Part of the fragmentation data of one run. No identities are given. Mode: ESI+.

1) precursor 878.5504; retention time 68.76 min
Product m/z, Rel. Int.
819.7753, 1000
835.7661, 789
860.9315, 772
737.7615, 767
818.7383, 414
640.5342, 307
695.6827, 247
843.9015, 226
820.6748, 215
695.0499, 196
838.9127, 177
860.0772, 171
185.0877, 152
810.8120, 140
839.8657, 114
848.7373, 112
837.8564, 109
183.9894, 105
796.8943, 105
577.6582, 104
870.1605, 100
761.7306, 99
604.7716, 97
591.2764, 91
579.8796, 81
524.6019, 77
847.3987, 76
869.0067, 70
595.5652, 68
714.9861, 68
671.6735, 66
735.8079, 64
593.2936, 63
786.8535, 62
691.7714, 61
579.0742, 60

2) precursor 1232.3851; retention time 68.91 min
Product m/z, Rel. Int.
1174.0352, 1000
846.7576, 706
1215.1979, 666
1216.3750, 596
1146.2878, 520
1204.2257, 481
599.6850, 471
311.2176, 458
797.6213, 449
732.7411, 444
356.0044, 435
978.4132, 425
829.5274, 378
1130.3878, 360
269.2928, 334
1032.7937, 333
622.5777, 316
816.0671, 296
895.6293, 276
608.5503, 276
1139.1818, 272
385.1172, 261
1172.1715, 257
916.1485, 256
1199.6609, 249
977.6450, 249
607.7200, 245
1151.1254, 240
630.6600, 239
611.6449, 235
596.4700, 221
1005.9618, 219
963.1739, 219
1086.2289, 216
503.1122, 214
1106.1519, 214

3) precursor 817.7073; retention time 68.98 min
Product m/z, Rel. Int.
184.0224, 1000
799.7456, 266
185.0052, 235
186.0120, 77

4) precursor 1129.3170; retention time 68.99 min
Product m/z, Rel. Int.
221.0848, 1000
149.0452, 891
355.0710, 881
281.0518, 730
225.0435, 726
299.0624, 720
359.0291, 627
341.0185, 591
285.0102, 458
239.0953, 423
356.0708, 334
357.0683, 308
342.0197, 229
222.0853, 214
415.0369, 200
282.0527, 199
360.0281, 186
167.0559, 185
361.0266, 181
343.0177, 176
400.9852, 168
300.0627, 165
286.0108, 158
223.0810, 148
429.0887, 144
266.9996, 138
283.0487, 137
147.0663, 131
344.9779, 123
226.0444, 123
301.0600, 115
402.9854, 99
227.0401, 96
416.0367, 94
401.9842, 93
417.0371, 90

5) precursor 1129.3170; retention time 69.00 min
Product m/z, Rel. Int.
355.0709, 1000
221.0849, 971
149.0453, 766
281.0517, 762
225.0436, 750
299.0624, 677
359.0293, 654
341.0184, 593
285.0103, 439
356.0713, 423
239.0956, 382
360.0303, 318
342.0195, 277
415.0372, 242
282.0519, 237
300.0623, 205
344.9775, 197
222.0859, 193
400.9857, 165
266.9995, 158
429.0900, 155
167.0557, 137
286.0109, 129
207.0328, 125
416.0376, 118
226.0433, 113
147.0657, 104
430.0915, 96
240.0953, 86
345.9768, 84
326.9668, 77
418.9967, 74
401.9866, 66
209.0128, 65
150.0442, 61
475.0052, 58

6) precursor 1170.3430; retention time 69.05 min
Product m/z, Rel. Int.
1152.2098, 1000
1110.1138, 803
1153.1027, 456
1133.9144, 418
532.4670, 379
561.4222, 312
1111.1714, 288
1094.7963, 222
434.4293, 221
441.3757, 207
1065.9122, 202
1107.2344, 177
960.9202, 177
1025.1888, 170
662.8405, 168
1041.9863, 162
998.1772, 152
546.3467, 151
936.5269, 150
1054.1550, 146
587.5979, 145
558.0355, 144
476.3730, 144
560.5803, 144
661.5453, 139
518.4644, 136
980.0963, 135
1082.1992, 134
914.1301, 132
808.9216, 118
996.2592, 116
549.5444, 114
914.8929, 114
1097.0481, 109
1057.1989, 107
738.0888, 102

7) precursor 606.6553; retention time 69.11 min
Product m/z, Rel. Int.
340.3788, 1000
284.2946, 908
588.7531, 210
589.8151, 137
326.3744, 115
298.3437, 113

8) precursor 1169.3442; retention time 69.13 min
Product m/z, Rel. Int.
1151.1257, 1000
1109.1173, 691
546.3578, 402
1152.1571, 379
1092.8936, 344
547.3115, 340
997.2618, 265
1118.7067, 244
1133.3322, 242
518.7220, 239
542.0772, 227
1066.4624, 220
837.4493, 214
1160.4261, 206
756.7013, 196
1126.0603, 193
700.7466, 186
542.7089, 182
564.5626, 173
942.0125, 171
1115.1801, 160
1138.2877, 152
981.1761, 151
1021.8466, 147
552.4595, 146
913.8262, 143
1068.1954, 143
885.7131, 141
807.8994, 135
870.7815, 135
762.8350, 133
614.6653, 133
592.5326, 132
1128.7073, 128
983.8481, 126
800.6005, 120

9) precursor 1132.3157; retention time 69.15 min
Product m/z, Rel. Int.
608.7778, 1000
430.2569, 749
431.2258, 523
429.2126, 469
357.0873, 426
580.7919, 423
356.1317, 405
355.1810, 328
524.7799, 315
341.0807, 297
1115.3568, 288
432.2428, 259
1114.0732, 256
552.8474, 250
342.2532, 232
504.4269, 217
281.0953, 161
299.1889, 151
324.9640, 116
551.7246, 109
521.5804, 106
359.1315, 105
344.0980, 104
433.1331, 98
1043.1340, 94
283.1678, 88
285.1317, 88
595.0391, 88
300.3744, 86
505.4528, 84
503.2219, 81
1120.4755, 81
358.1700, 78
361.1348, 78
389.4014, 78
268.1952, 77

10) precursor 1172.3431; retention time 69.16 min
Product m/z, Rel. Int.
1154.2371, 1000
837.7852, 996
919.6193, 738
622.8561, 685
920.7838, 418
1111.9543, 386
779.6420, 318
941.7991, 223
891.2978, 212
667.4638, 177
491.6964, 173
532.4118, 171
576.6031, 171
971.6254, 160
1126.7056, 153
1112.6504, 150
1134.4302, 144
1064.0413, 138
782.6971, 129
640.4424, 125
548.7269, 121
574.5121, 117
535.5602, 114
938.6959, 112
608.8607, 111
916.2718, 111
987.9293, 100
998.1623, 99
838.8641, 96
1057.3954, 94
1055.1423, 92
655.7902, 92
812.0336, 92
547.5615, 91
1155.1085, 90
546.5400, 89

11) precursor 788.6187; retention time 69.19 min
Product m/z, Rel. Int.
184.0542, 1000
185.0333, 117
771.8908, 80
770.8887, 38
665.8284, 28

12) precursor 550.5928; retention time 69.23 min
Product m/z, Rel. Int.
532.6722, 1000
533.6381, 517
296.3258, 319
294.2969, 258
300.3540, 133
495.2728, 63
270.2205, 54
354.4027, 50

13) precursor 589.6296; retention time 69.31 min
Product m/z, Rel. Int.
571.6031, 1000
151.1095, 199
193.1093, 126
543.6681, 125
477.4907, 123
463.5214, 120
337.3392, 117
533.6651, 109
572.4604, 108
505.5865, 107
351.3463, 107
179.1193, 105
449.4928, 104
407.4222, 104
393.4093, 103
421.4286, 88
519.6057, 76
309.3064, 76
365.3687, 72
553.5948, 72
305.2183, 68
323.3955, 67
573.4582, 66
249.2166, 62
136.9541, 60
165.1111, 53
291.3141, 48
580.8526, 48
487.8181, 46
281.2469, 45
221.1355, 40
235.1997, 40
277.3108, 39
531.5074, 38
211.2138, 37
125.0171, 36

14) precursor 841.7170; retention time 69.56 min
Product m/z, Rel. Int.
184.0237, 1000
823.8034, 349
782.7363, 112
783.7666, 69
781.8228, 48

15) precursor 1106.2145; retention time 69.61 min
Product m/z, Rel. Int.
553.6130, 1000
552.6104, 572
554.6160, 472
296.3322, 59
555.6182, 53
297.3357, 40
535.6028, 22

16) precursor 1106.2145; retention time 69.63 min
Product m/z, Rel. Int.
553.6915, 1000
553.0356, 992
554.4390, 369

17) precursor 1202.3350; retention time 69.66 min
Product m/z, Rel. Int.
429.0996, 1000
355.1038, 932
430.1358, 860
281.0217, 577
341.0707, 497
503.1847, 487
504.2295, 425
356.1642, 374
650.8519, 364
651.8257, 326
282.0938, 246
1186.3662, 238
342.0349, 203
325.0337, 191
267.0437, 156
299.0234, 150
1185.3346, 130
265.0832, 123
415.0830, 120
359.1476, 96
360.1293, 93
1170.1901, 89
489.0770, 87
326.1406, 72
345.0684, 63
285.0793, 62
369.1613, 57
553.7130, 51
300.0574, 50
416.1174, 50
577.2166, 49
327.0715, 49
1183.7899, 43
295.1378, 42
1146.4725, 40
286.1583, 39

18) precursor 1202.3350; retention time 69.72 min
Product m/z, Rel. Int.
429.2059, 1000
650.7639, 792
355.0458, 693
341.0407, 431
503.2756, 353
281.0464, 317
552.7511, 179
299.1417, 177
1185.0546, 122
325.0454, 117
415.1126, 95
266.9691, 71
1142.2787, 69
678.8254, 63
265.0547, 51
1143.2351, 49
575.6061, 46
649.1586, 39
1154.2173, 37
249.0730, 37
1122.6562, 35
295.1104, 35
838.9082, 32
1168.4958, 31
651.5357, 29
839.8287, 29
1107.1461, 28
1020.1578, 28
1160.1454, 27
930.8727, 27
1167.1301, 27
999.8907, 26
1009.5320, 24
1075.0503, 24
327.0048, 24
945.9571, 23

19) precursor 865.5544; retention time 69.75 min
Product m/z, Rel. Int.
491.5663, 1000
805.7726, 694
806.7551, 416
340.0309, 129
807.7607, 115
848.6752, 83
848.0318, 77
804.9813, 65
681.8212, 53
682.7916, 46
472.8982, 45
846.9805, 40
552.7415, 39
492.2048, 34
184.0395, 33
490.2084, 30

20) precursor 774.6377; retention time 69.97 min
Product m/z, Rel. Int.
183.9864, 1000
756.8876, 108
755.9661, 62
731.5223, 48
633.5977, 38

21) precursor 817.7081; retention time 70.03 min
Product m/z, Rel. Int.
184.0294, 1000
799.8435, 253
185.0100, 247
186.0310, 76
799.1901, 25

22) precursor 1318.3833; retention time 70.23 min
Product m/z, Rel. Int.
1300.3999, 1000
1318.3873, 778
1244.8695, 379
1301.3840, 321
683.6813, 266
735.7504, 228
588.7241, 207
1251.1005, 204
1187.2981, 195
560.5508, 184
1012.3177, 177
1286.4761, 170
1233.6371, 170
711.6658, 168
1255.8083, 161
921.1747, 157
846.6943, 152
1256.7344, 150
1283.0913, 143
1024.0957, 143
1246.7225, 141
970.3050, 135
1214.0541, 123
1245.5540, 122
530.6172, 122
1258.2368, 120
1051.3184, 119
1082.8212, 118
453.5334, 111
1176.0439, 107
1188.6493, 102
1083.6991, 102
642.6201, 99
958.9711, 99
736.9202, 97
1154.5551, 96

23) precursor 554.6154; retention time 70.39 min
Product m/z, Rel. Int.
535.8747, 1000
297.5339, 328
296.5864, 286

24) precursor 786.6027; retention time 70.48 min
Product m/z, Rel. Int.
183.9884, 1000
768.8737, 145
767.8909, 82
727.7994, 47
726.7729, 42
645.7222, 28
713.0190, 26
697.8948, 23
522.5500, 21

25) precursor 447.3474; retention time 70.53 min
Product m/z, Rel. Int.
289.1593, 1000
141.0883, 800
307.1954, 331
85.0809, 218
99.0742, 177
149.0106, 76
429.4199, 34
431.2615, 28
287.8576, 27

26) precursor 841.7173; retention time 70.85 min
Product m/z, Rel. Int.
183.9989, 1000
823.8405, 318
782.7549, 107
585.5871, 73
559.5646, 54
571.5345, 49
599.5759, 48
587.6672, 40
781.7393, 32
823.1867, 28
824.5689, 28
184.7943, 21
756.6772, 20

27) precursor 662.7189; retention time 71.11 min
Product m/z, Rel. Int.
340.3779, 1000
607.4916, 953
551.4315, 288
645.8444, 276
644.7849, 250
606.8280, 86
354.4386, 82
341.4127, 78
627.7418, 69
368.4036, 45
602.6466, 31
604.6314, 29
495.4080, 26

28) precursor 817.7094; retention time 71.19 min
Product m/z, Rel. Int.
183.9786, 1000
799.8025, 278
184.9507, 224
185.9568, 82

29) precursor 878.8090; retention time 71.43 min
Product m/z, Rel. Int.
578.6694, 1000
579.5929, 944
605.6159, 364
577.7167, 355
604.6390, 300
861.8833, 216
603.6382, 82
607.6267, 79
576.6408, 77
606.6201, 63
861.0232, 29
580.5505, 20

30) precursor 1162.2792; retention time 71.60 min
Product m/z, Rel. Int.
581.6439, 1000
582.6467, 557
580.6408, 481
583.6487, 35
563.6328, 24
296.3322, 20

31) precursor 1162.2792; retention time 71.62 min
Product m/z, Rel. Int.
581.7275, 1000
580.7851, 504
582.6748, 487

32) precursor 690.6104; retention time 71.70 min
Product m/z, Rel. Int.
340.3929, 1000
672.8926, 241
370.3809, 241
673.7772, 214
371.4366, 130
183.9864, 84
369.3719, 82
672.2686, 72
549.6803, 62
632.7936, 50
655.7460, 43
654.9562, 40
284.2515, 37
630.6127, 34
663.1214, 32
578.7852, 28
341.2427, 25
631.6688, 23
311.3654, 22
522.6700, 20

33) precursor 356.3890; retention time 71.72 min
Product m/z, Rel. Int.
338.3836, 1000
296.3478, 45
314.2577, 22

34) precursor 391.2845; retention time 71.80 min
Product m/z, Rel. Int.
279.1678, 1000
148.9955, 991
113.0764, 277
167.0081, 209
261.1438, 117
71.0595, 97
373.4017, 41

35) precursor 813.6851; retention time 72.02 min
Product m/z, Rel. Int.
183.9904, 1000
795.8366, 425
795.1550, 67
753.8553, 62
754.6870, 36
755.9759, 26
421.4929, 24
777.9734, 22
505.5995, 21

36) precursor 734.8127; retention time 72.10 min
Product m/z, Rel. Int.
717.7270, 1000
184.0060, 293
716.5380, 111
536.6503, 78
183.1833, 30
370.3713, 22

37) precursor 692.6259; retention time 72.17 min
Product m/z, Rel. Int.
184.0736, 1000
356.3892, 327
111.1156, 118
97.1016, 115
340.3565, 109
384.4210, 105
354.3761, 94
338.3804, 87
300.3279, 78
133.9407, 68
477.3687, 66
177.7832, 62
563.6903, 62
122.9261, 61
215.2665, 60

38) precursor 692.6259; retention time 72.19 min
Product m/z, Rel. Int.
675.7830, 1000
370.4236, 568
371.3918, 357
674.8442, 316
369.3665, 265
184.1807, 60
674.1412, 49
656.7817, 39
636.6912, 29
632.5529, 27
634.6705, 27
646.9377, 25
325.3449, 24
657.7965, 24
562.6860, 22
300.3295, 21

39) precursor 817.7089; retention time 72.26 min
Product m/z, Rel. Int.
184.0300, 1000
799.8704, 267
185.0084, 205
186.0312, 85
799.1304, 28

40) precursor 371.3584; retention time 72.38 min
Product m/z, Rel. Int.
289.2704, 1000
259.2420, 937
245.3052, 827
244.1877, 719
354.9939, 663
353.3380, 609
234.1888, 604
147.0121, 592
352.4321, 532
235.2722, 477
162.1569, 460
288.3620, 455
190.1762, 434
148.1022, 401
216.1469, 400
258.1859, 397
275.2807, 395
149.1073, 383
136.0741, 367
287.3173, 367
261.3175, 359
135.0244, 350
230.1746, 341
204.1754, 329
274.3273, 325
205.1700, 312
176.1281, 310
217.2167, 303
260.3044, 300
150.1090, 295
161.0732, 271
286.3240, 265
163.1505, 260
241.1451, 253
247.2632, 247
206.1877, 242

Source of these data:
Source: Homo sapiens
Acquired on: LTQ Orbitrap Velos
Study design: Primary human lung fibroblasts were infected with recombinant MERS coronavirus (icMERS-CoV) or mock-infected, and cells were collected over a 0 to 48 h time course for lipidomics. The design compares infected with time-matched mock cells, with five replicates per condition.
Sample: material: primary lung fibroblasts; method: lipidomics LC-MS/MS, positive mode, HSS T3, LTQ Orbitrap Velos; time: 36 h; treatment: mock infection (no virus)
Project: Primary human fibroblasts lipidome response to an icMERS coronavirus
